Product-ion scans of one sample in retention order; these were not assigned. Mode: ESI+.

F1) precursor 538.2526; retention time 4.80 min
#1 538.2486 [100.0]
#2 535.8776 [2.1]
#3 522.2296 [3.5]
#4 521.2399 [9.3]
#5 520.2349 [28.1]
#6 520.1080 [1.8]
#7 503.2230 [2.2]
#8 502.2386 [7.6]
#9 502.1744 [4.7]
#10 401.3351 [2.5]
#11 400.3092 [2.2]
#12 381.3180 [2.8]
#13 324.1774 [1.9]
#14 206.0930 [1.8]
#15 201.1727 [1.9]
#16 184.0725 [11.6]
#17 184.0245 [2.6]
#18 159.1145 [2.5]
#19 147.9993 [3.2]
#20 134.0780 [1.9]
#21 133.1060 [2.2]
#22 107.0832 [1.9]
#23 104.1090 [2.5]

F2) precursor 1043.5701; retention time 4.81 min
#1 1043.5619 [23.0]
#2 1025.5718 [4.9]
#3 1024.5299 [3.8]
#4 1022.5394 [3.2]
#5 1021.5865 [4.0]
#6 1019.4186 [3.2]
#7 1006.5142 [4.4]
#8 984.5117 [3.1]
#9 967.5564 [4.9]
#10 967.4414 [4.6]
#11 547.2922 [5.4]
#12 546.2621 [14.1]
#13 546.2211 [7.2]
#14 545.2736 [28.0]
#15 544.2700 [100.0]
#16 544.1583 [5.0]
#17 538.2470 [4.2]
#18 526.3164 [3.3]
#19 524.2775 [11.0]
#20 523.2828 [29.2]
#21 522.2891 [53.7]
#22 522.2196 [5.5]
#23 520.2824 [3.7]
#24 505.2715 [13.9]
#25 504.2554 [9.0]
#26 504.1660 [4.0]
#27 501.3212 [3.3]
#28 500.3014 [5.6]
#29 486.2631 [5.5]
#30 483.3058 [4.8]
#31 482.2961 [12.0]
#32 465.2997 [5.4]
#33 465.2449 [3.1]
#34 464.2834 [24.5]
#35 314.1475 [3.0]
#36 255.1984 [5.3]

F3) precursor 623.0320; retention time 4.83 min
#1 623.0308 [100.0]
#2 559.0172 [3.7]
#3 558.0152 [36.4]
#4 541.0110 [13.2]
#5 540.0070 [97.8]
#6 493.9949 [3.3]
#7 478.9723 [4.7]
#8 477.9893 [44.8]
#9 475.9955 [23.4]
#10 457.9820 [5.5]
#11 455.9854 [23.7]
#12 415.9701 [14.7]
#13 413.9749 [16.6]
#14 411.9762 [3.5]
#15 393.9699 [26.4]
#16 391.9724 [3.8]
#17 373.9630 [5.6]
#18 353.9527 [6.2]
#19 352.9413 [3.7]
#20 351.9553 [8.1]
#21 349.9613 [4.4]
#22 333.9509 [6.3]
#23 331.9517 [11.2]
#24 329.9550 [5.6]
#25 311.9493 [4.9]
#26 290.9235 [5.0]
#27 289.9419 [11.1]
#28 287.9487 [4.9]
#29 274.9323 [4.8]
#30 269.9369 [5.5]
#31 267.9418 [3.4]
#32 248.9821 [3.5]
#33 204.9750 [3.7]
#34 168.0024 [3.6]
#35 125.9910 [5.8]

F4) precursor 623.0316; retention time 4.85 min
#1 623.0321 [86.9]
#2 559.0165 [6.1]
#3 558.0195 [36.5]
#4 541.0043 [10.0]
#5 540.0054 [100.0]
#6 496.0008 [3.2]
#7 478.9828 [5.4]
#8 477.9895 [39.5]
#9 475.9944 [27.1]
#10 457.9848 [8.8]
#11 455.9915 [16.7]
#12 416.9568 [3.9]
#13 415.9734 [13.3]
#14 413.9746 [17.3]
#15 411.9775 [3.3]
#16 395.9656 [7.0]
#17 393.9685 [25.1]
#18 391.9796 [4.4]
#19 373.9625 [6.4]
#20 354.9396 [3.2]
#21 353.9559 [4.6]
#22 351.9618 [10.2]
#23 349.9604 [3.7]
#24 333.9518 [5.8]
#25 331.9521 [13.3]
#26 329.9591 [4.5]
#27 311.9451 [3.7]
#28 291.9415 [4.7]
#29 290.9263 [6.2]
#30 289.9448 [11.5]
#31 287.9449 [3.9]
#32 269.9360 [5.3]
#33 267.9374 [3.5]
#34 247.9338 [4.4]
#35 245.9356 [3.7]
#36 125.9905 [4.5]

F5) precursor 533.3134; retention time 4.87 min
#1 518.3229 [14.7]
#2 486.2676 [7.1]
#3 461.2347 [8.3]
#4 417.3204 [6.2]
#5 400.3183 [8.8]
#6 399.3249 [60.0]
#7 382.2712 [8.0]
#8 381.3218 [28.2]
#9 364.3113 [5.5]
#10 331.2370 [6.7]
#11 308.2485 [5.8]
#12 291.2437 [8.3]
#13 255.2113 [7.2]
#14 254.2027 [6.2]
#15 253.1965 [17.7]
#16 220.1098 [8.0]
#17 215.1830 [8.8]
#18 213.1604 [5.6]
#19 213.1388 [7.8]
#20 203.1720 [5.3]
#21 202.1671 [7.8]
#22 184.0730 [100.0]
#23 184.0302 [12.0]
#24 173.1337 [9.2]
#25 173.1130 [9.0]
#26 163.1511 [6.2]
#27 157.1076 [6.3]
#28 150.1410 [5.9]
#29 148.0089 [11.5]
#30 131.0866 [5.6]
#31 114.0587 [7.3]
#32 104.1084 [16.5]

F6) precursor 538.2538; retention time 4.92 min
#1 538.2540 [30.1]
#2 520.2291 [5.1]
#3 519.3519 [2.4]
#4 518.3229 [9.0]
#5 504.3209 [1.7]
#6 503.2386 [1.8]
#7 502.2301 [4.5]
#8 500.3206 [2.7]
#9 459.3224 [2.3]
#10 441.3186 [4.8]
#11 423.3112 [2.2]
#12 414.1393 [1.7]
#13 383.2970 [1.8]
#14 375.2553 [2.3]
#15 213.1723 [1.8]
#16 205.1526 [2.1]
#17 200.1558 [2.1]
#18 191.1545 [2.1]
#19 189.1637 [3.8]
#20 187.1044 [2.4]
#21 185.0784 [7.5]
#22 184.0732 [100.0]
#23 184.0319 [6.7]
#24 173.1221 [1.8]
#25 149.0516 [1.8]
#26 149.0154 [1.8]
#27 148.0061 [4.9]
#28 147.1127 [2.1]
#29 127.0882 [1.7]
#30 126.0233 [2.4]
#31 124.9991 [8.6]
#32 106.0572 [1.7]
#33 105.0687 [2.2]
#34 104.1052 [16.1]
#35 98.9831 [1.7]
#36 97.1030 [2.1]

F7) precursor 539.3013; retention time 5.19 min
#1 520.2300 [9.4]
#2 515.2303 [8.5]
#3 502.2224 [6.1]
#4 497.2495 [5.1]
#5 482.3519 [4.8]
#6 481.2574 [5.1]
#7 461.2981 [5.4]
#8 460.3303 [5.9]
#9 459.3391 [13.0]
#10 442.3288 [34.5]
#11 441.3338 [100.0]
#12 429.3288 [6.9]
#13 423.3182 [6.6]
#14 253.1742 [5.2]
#15 243.1342 [4.8]
#16 227.1816 [5.2]
#17 227.1415 [5.9]
#18 203.1901 [5.1]
#19 184.0719 [47.3]
#20 163.1502 [5.2]
#21 158.9326 [5.0]
#22 137.1317 [5.9]
#23 121.1059 [8.9]

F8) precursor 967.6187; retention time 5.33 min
#1 584.2765 [2.1]
#2 544.2741 [2.0]
#3 529.2615 [2.0]
#4 528.2953 [2.6]
#5 528.2568 [3.9]
#6 490.7539 [2.0]
#7 488.3048 [2.4]
#8 484.3073 [3.2]
#9 469.2972 [5.4]
#10 468.3535 [2.8]
#11 468.2954 [11.8]
#12 467.3001 [32.6]
#13 466.2963 [100.0]
#14 466.1921 [2.7]
#15 466.1628 [2.7]
#16 350.0511 [2.4]
#17 349.0542 [6.7]
#18 342.2672 [2.3]
#19 341.2757 [8.8]
#20 323.2779 [3.1]
#21 304.1396 [2.1]
#22 302.1466 [2.5]
#23 266.0495 [2.0]
#24 240.0907 [2.1]
#25 214.1515 [2.4]
#26 191.1418 [2.1]
#27 189.1656 [2.8]
#28 135.0028 [2.0]
#29 126.0220 [3.8]

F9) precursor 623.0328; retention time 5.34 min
#1 623.0308 [93.0]
#2 602.0239 [3.5]
#3 559.0109 [3.8]
#4 558.0193 [37.4]
#5 541.0109 [10.5]
#6 540.0060 [100.0]
#7 494.0066 [3.0]
#8 478.9891 [5.5]
#9 477.9888 [42.8]
#10 475.9962 [27.5]
#11 457.9841 [5.9]
#12 455.9883 [20.3]
#13 416.9700 [3.9]
#14 415.9733 [12.8]
#15 414.9581 [3.0]
#16 413.9728 [13.9]
#17 411.9709 [3.4]
#18 395.9648 [4.1]
#19 393.9700 [29.8]
#20 391.9727 [4.2]
#21 373.9687 [3.3]
#22 353.9600 [5.4]
#23 353.9350 [4.0]
#24 351.9608 [11.2]
#25 349.9663 [3.4]
#26 333.9491 [7.3]
#27 331.9538 [14.6]
#28 329.9608 [3.7]
#29 311.9502 [6.6]
#30 309.9497 [5.2]
#31 291.9376 [3.7]
#32 290.9283 [4.5]
#33 289.9434 [9.0]
#34 287.9458 [4.6]
#35 269.9371 [5.7]
#36 245.9370 [3.6]

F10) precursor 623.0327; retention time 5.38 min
#1 623.0320 [95.3]
#2 559.0221 [3.6]
#3 558.0156 [37.2]
#4 541.0156 [10.0]
#5 540.0060 [100.0]
#6 539.8883 [5.9]
#7 478.9959 [5.8]
#8 477.9875 [40.6]
#9 475.9966 [24.5]
#10 457.9885 [6.6]
#11 455.9844 [19.8]
#12 416.9604 [5.0]
#13 415.9695 [12.2]
#14 413.9787 [17.7]
#15 395.9735 [4.1]
#16 395.9558 [3.9]
#17 393.9706 [26.2]
#18 391.9735 [3.7]
#19 373.9644 [6.4]
#20 353.9513 [6.0]
#21 351.9619 [12.2]
#22 333.9522 [4.7]
#23 331.9555 [11.4]
#24 329.9552 [4.9]
#25 311.9402 [5.1]
#26 309.9543 [3.6]
#27 291.9353 [4.4]
#28 290.9265 [6.4]
#29 290.0070 [4.2]
#30 289.9455 [8.3]
#31 287.9480 [4.0]
#32 274.9332 [4.3]
#33 269.9335 [6.4]
#34 248.9841 [3.7]
#35 245.9396 [4.5]
#36 125.9927 [5.0]

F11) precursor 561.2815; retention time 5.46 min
#1 559.2894 [4.1]
#2 544.2700 [3.2]
#3 540.2612 [3.1]
#4 529.3239 [4.1]
#5 528.3059 [18.2]
#6 528.1595 [5.3]
#7 526.2833 [4.2]
#8 442.3043 [2.9]
#9 441.3323 [10.5]
#10 440.2108 [3.3]
#11 419.2847 [3.1]
#12 402.3222 [3.3]
#13 367.3423 [3.4]
#14 253.2026 [3.3]
#15 245.2259 [3.0]
#16 216.1780 [2.9]
#17 215.1760 [3.6]
#18 201.1665 [3.6]
#19 184.0636 [3.6]
#20 161.1273 [3.7]
#21 149.0227 [3.0]
#22 148.9981 [4.1]
#23 148.0042 [20.6]
#24 145.0256 [3.1]
#25 143.8842 [3.4]
#26 143.1378 [3.2]
#27 142.9365 [100.0]
#28 142.8792 [3.6]
#29 109.1002 [3.3]

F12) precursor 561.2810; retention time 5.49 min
#1 561.2839 [15.4]
#2 559.2516 [4.9]
#3 528.3086 [10.1]
#4 526.2930 [4.0]
#5 522.2320 [3.5]
#6 507.3124 [2.5]
#7 506.3327 [3.7]
#8 441.3320 [7.3]
#9 441.2912 [2.7]
#10 352.1612 [2.5]
#11 215.1714 [3.5]
#12 203.1808 [3.1]
#13 184.0777 [3.7]
#14 160.9467 [4.3]
#15 148.0027 [12.4]
#16 144.9301 [4.7]
#17 142.9375 [100.0]
#18 104.1034 [3.1]

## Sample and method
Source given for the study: animalia
Instrument: maXis
Preparation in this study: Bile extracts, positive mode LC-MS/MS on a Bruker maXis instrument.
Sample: material: bile; method: positive mode LC-MS/MS, maXis
Project: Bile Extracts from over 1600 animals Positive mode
